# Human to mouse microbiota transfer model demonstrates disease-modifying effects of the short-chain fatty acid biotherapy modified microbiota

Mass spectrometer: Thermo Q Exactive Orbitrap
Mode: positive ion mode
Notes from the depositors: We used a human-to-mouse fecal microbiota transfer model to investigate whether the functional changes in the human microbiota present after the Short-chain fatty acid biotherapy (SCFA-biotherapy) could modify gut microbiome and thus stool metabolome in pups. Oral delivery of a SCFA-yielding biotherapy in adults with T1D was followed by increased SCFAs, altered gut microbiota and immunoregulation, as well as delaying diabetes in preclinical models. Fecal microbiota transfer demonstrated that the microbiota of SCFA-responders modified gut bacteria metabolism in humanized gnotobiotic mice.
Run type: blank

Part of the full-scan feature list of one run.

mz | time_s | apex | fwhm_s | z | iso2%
142.1230 | 1699 | 2.5e5 | 20 | - | -
130.9669 | 1701 | 3.4e5 | 10 | - | -
253.1920 | 1701 | 2.8e5 | 23 | - | -
212.1649 | 1701 | 2.1e5 | 17 | - | -
136.0219 | 1701 | 1.9e5 | 9 | - | -
276.1842 | 1701 | 1.7e5 | 6 | - | -
143.0399 | 1702 | 3.3e5 | 31 | - | -
338.3415 | 1702 | 2.5e5 | 4 | - | -
272.2589 | 1702 | 2.1e5 | 18 | - | -
462.8511 | 1703 | 3.2e5 | 10 | - | -
199.1239 | 1703 | 3.0e5 | 17 | - | -
158.1179 | 1703 | 2.6e5 | 9 | - | -
111.0555 | 1703 | 1.9e5 | 21 | - | -
224.1857 | 1704 | 2.8e5 | 14 | - | -
337.1986 | 1704 | 2.7e5 | 18 | - | -
250.0516 | 1704 | 2.6e5 | 22 | - | -
253.1798 | 1704 | 2.3e5 | 8 | - | -
169.0975 | 1704 | 2.2e5 | 8 | - | -
212.1284 | 1704 | 2.0e5 | 14 | - | -
197.1293 | 1705 | 2.4e5 | 8 | - | -
151.0329 | 1705 | 2.3e5 | 8 | - | -
208.1703 | 1705 | 2.3e5 | 20 | - | -
139.0506 | 1705 | 2.0e5 | 97 | - | -
128.0708 | 1706 | 3.4e5 | 39 | - | -
370.2336 | 1706 | 3.0e5 | 26 | - | -
343.2930 | 1706 | 2.8e5 | 9 | - | -
247.1797 | 1706 | 2.6e5 | 29 | - | -
543.0969 | 1706 | 2.4e5 | 18 | - | -
194.1548 | 1706 | 1.7e5 | 8 | - | -
454.8490 | 1707 | 4.1e5 | 12 | - | -
146.0815 | 1707 | 2.3e5 | 33 | - | -
103.9557 | 1707 | 2.2e5 | 15 | - | -
218.1546 | 1707 | 2.0e5 | 5 | - | -
393.3129 | 1708 | 2.2e5 | 19 | - | -
127.0868 | 1708 | 2.0e5 | 6 | - | -
340.1033 | 1708 | 1.9e5 | 12 | - | -
243.1705 | 1708 | 1.7e5 | 16 | - | -
158.0816 | 1708 | 1.6e5 | 19 | - | -
462.3580 | 1709 | 2.7e5 | 14 | - | -
340.4171 | 1709 | 2.3e5 | 10 | - | -
92.0426 | 1709 | 1.6e5 | 12 | - | -
294.2070 | 1710 | 1.9e5 | 13 | - | -
374.2375 | 1710 | 1.7e5 | 27 | - | -
160.0973 | 1710 | 1.6e5 | 27 | - | -
254.1753 | 1710 | 1.6e5 | 13 | - | -
453.2589 | 1711 | 3.9e5 | 4 | - | -
238.1806 | 1711 | 1.9e5 | 7 | - | -
188.1288 | 1711 | 1.5e5 | 5 | - | -
136.0621 | 1712 | 1.9e5 | 13 | - | -
229.2003 | 1712 | 1.4e5 | 16 | - | -
227.1386 | 1712 | 2.9e5 | 6 | - | -
228.2324 | 1712 | 2.0e5 | 6 | - | -
209.1548 | 1712 | 1.7e5 | 8 | - | -
182.1543 | 1712 | 1.4e5 | 8 | - | -
166.0507 | 1712 | 1.2e5 | 49 | - | -
343.2952 | 1713 | 3.2e5 | 7 | - | -
498.3432 | 1713 | 2.6e5 | 15 | - | -
340.8175 | 1713 | 2.5e5 | 6 | - | -
362.7432 | 1713 | 1.9e5 | 6 | - | -
214.1808 | 1713 | 1.5e5 | 14 | - | -
157.0976 | 1713 | 1.5e5 | 12 | - | -
128.0821 | 1714 | 2.3e5 | 18 | - | -
193.1342 | 1714 | 1.9e5 | 7 | - | -
169.0338 | 1714 | 1.4e5 | 16 | - | -
195.1137 | 1714 | 1.4e5 | 7 | - | -
110.0715 | 1715 | 3.3e5 | 11 | - | -
152.0168 | 1715 | 3.1e5 | 21 | - | -
144.0770 | 1715 | 1.9e5 | 8 | - | -
128.9328 | 1715 | 1.7e5 | 15 | - | -
98.0714 | 1715 | 1.5e5 | 7 | - | -
138.0665 | 1715 | 1.5e5 | 7 | - | -
340.0875 | 1715 | 1.4e5 | 10 | - | -
124.0873 | 1715 | 1.2e5 | 13 | - | -
165.0486 | 1716 | 3.4e5 | 19 | - | -
332.2579 | 1716 | 2.0e5 | 11 | - | -
164.0792 | 1716 | 1.3e5 | 7 | - | -
194.1548 | 1716 | 1.3e5 | 6 | - | -
126.0665 | 1716 | 8.8e4 | 9 | - | -
343.3069 | 1717 | 2.2e5 | 5 | - | -
292.1908 | 1717 | 1.5e5 | 8 | - | -
197.1291 | 1717 | 1.3e5 | 7 | - | -
526.0682 | 1717 | 1.2e5 | 8 | - | -
115.0868 | 1717 | 9.6e4 | 10 | - | -
349.2653 | 1718 | 1.5e5 | 8 | - | -
340.8309 | 1718 | 1.1e5 | 8 | - | -
114.0552 | 1718 | 8.8e4 | 9 | - | -
156.0770 | 1718 | 8.4e4 | 40 | - | -
110.0603 | 1718 | 8.3e4 | 7 | - | -
137.0713 | 1719 | 1.4e5 | 25 | - | -
227.1950 | 1719 | 1.0e5 | 8 | - | -
136.0760 | 1720 | 1.0e5 | 21 | - | -
211.1081 | 1720 | 9.1e4 | 9 | - | -
179.0643 | 1720 | 8.6e4 | 8 | - | -
212.0744 | 1723 | 9.7e4 | 13 | - | -
212.1289 | 1727 | 9.8e4 | 32 | - | -
103.0868 | 1741 | 3.9e5 | 10 | - | -
192.9451 | 1742 | 1.3e5 | 66 | - | -
232.9373 | 1744 | 1.3e5 | 61 | - | -
298.9091 | 1748 | 1.1e5 | 68 | - | -
85.0762 | 1751 | 2.1e5 | 11 | - | -
110.0715 | 1751 | 1.6e5 | 5 | - | -
103.0868 | 1756 | 3.6e5 | 5 | - | -
161.0714 | 1758 | 8.9e4 | 44 | - | -
198.1285 | 1762 | 1.3e5 | 30 | - | -
340.1923 | 1762 | 1.0e5 | 9 | - | -
85.0510 | 1765 | 8.9e4 | 123 | - | -
340.2942 | 1771 | 1.0e5 | 9 | - | -
340.3286 | 1773 | 8.7e4 | 10 | - | -
212.1290 | 1773 | 8.5e4 | 16 | - | -
128.0821 | 1777 | 2.5e5 | 22 | - | -
119.0818 | 1780 | 3.2e5 | 5 | - | -
102.0664 | 1787 | 8.3e4 | 14 | - | -
119.0818 | 1795 | 2.6e5 | 6 | - | -
103.0868 | 1795 | 2.5e5 | 13 | - | -
340.3285 | 1809 | 1.4e5 | 9 | 2 | -
340.2035 | 1809 | 9.4e4 | 18 | - | -
103.0868 | 1813 | 3.4e5 | 5 | - | -
453.3972 | 1818 | 8.3e4 | 113 | - | -
340.3158 | 1822 | 9.3e4 | 30 | - | -
340.2943 | 1826 | 9.0e4 | 7 | - | -
144.0771 | 1829 | 9.1e4 | 9 | - | -
103.0868 | 1831 | 4.1e5 | 7 | - | -
119.0818 | 1831 | 3.9e5 | 12 | - | -
85.0762 | 1831 | 1.9e5 | 14 | - | -
340.2040 | 1831 | 9.2e4 | 27 | - | -
340.1924 | 1835 | 1.2e5 | 10 | - | -
110.0715 | 1843 | 1.5e5 | 15 | - | -
85.0762 | 1849 | 1.5e5 | 13 | - | -
103.0868 | 1853 | 3.3e5 | 13 | - | -
340.2941 | 1857 | 1.1e5 | 12 | - | -
340.2038 | 1857 | 8.2e4 | 26 | - | -
340.3284 | 1858 | 1.0e5 | 16 | - | -
103.0867 | 1863 | 3.3e5 | 6 | - | -
340.1921 | 1864 | 1.2e5 | 8 | - | -
227.1394 | 1871 | 8.5e4 | 29 | - | -
340.2044 | 1881 | 8.9e4 | 35 | - | -
128.0821 | 1884 | 2.1e5 | 5 | - | -
98.0714 | 1887 | 2.5e5 | 4 | - | -
101.0711 | 1887 | 2.2e5 | 13 | - | -
123.0668 | 1887 | 1.2e5 | 6 | - | -
136.0873 | 1887 | 9.2e4 | 8 | - | -
179.0935 | 1887 | 9.0e4 | 5 | - | -
97.0762 | 1889 | 8.5e4 | 11 | - | -
144.0771 | 1890 | 9.1e4 | 15 | - | -
166.0887 | 1897 | 9.6e4 | 18 | - | -
103.0868 | 1900 | 3.7e5 | 4 | - | -
85.0761 | 1900 | 1.6e5 | 13 | - | -
103.0868 | 1913 | 3.5e5 | 7 | - | -
340.1924 | 1917 | 1.5e5 | 4 | - | -
453.2411 | 1917 | 8.9e4 | 11 | - | -
